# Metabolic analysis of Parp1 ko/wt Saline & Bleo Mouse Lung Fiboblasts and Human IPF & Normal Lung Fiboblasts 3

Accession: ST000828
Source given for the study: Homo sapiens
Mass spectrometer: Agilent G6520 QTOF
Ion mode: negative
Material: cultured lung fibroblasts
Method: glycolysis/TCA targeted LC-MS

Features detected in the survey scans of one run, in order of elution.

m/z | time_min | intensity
257.235 | 5.22 | 6.9e2
243.193 | 5.22 | 6.6e2
513.216 | 5.22 | 6.0e2
152.039 | 5.22 | 5.9e2
484.177 | 5.24 | 7.1e2
153.029 | 5.25 | 1.5e3
277.028 | 5.25 | 8.0e2
129.092 | 5.25 | 7.1e2
136.891 | 5.25 | 6.4e2
380.988 | 5.25 | 6.2e2
150.051 | 5.27 | 1.2e3
249.974 | 5.27 | 7.0e2
176.986 | 5.27 | 6.9e2
335.234 | 5.27 | 6.6e2
968.996 | 5.27 | 6.3e2
211.064 | 5.27 | 5.8e2
209.069 | 5.27 | 5.7e2
157.037 | 5.29 | 1.8e3
421.109 | 5.29 | 9.8e2
305.021 | 5.29 | 9.4e2
433.333 | 5.29 | 7.4e2
150.937 | 5.29 | 6.3e2
341.109 | 5.29 | 6.1e2
265.148 | 5.30 | 1.1e3
299.005 | 5.30 | 9.4e2
130.993 | 5.30 | 7.6e2
181.066 | 5.30 | 7.3e2
300.205 | 5.32 | 7.9e2
183.006 | 5.34 | 9.7e2
221.012 | 5.34 | 7.8e2
230.986 | 5.34 | 6.7e2
367.104 | 5.35 | 1.6e3
1008.009 | 5.35 | 8.0e2
244.138 | 5.35 | 6.9e2
225.079 | 5.35 | 6.6e2
150.047 | 5.37 | 1.3e3
229.148 | 5.37 | 1.0e3
513.210 | 5.40 | 6.6e2
294.175 | 5.40 | 6.5e2
257.234 | 5.42 | 5.8e2
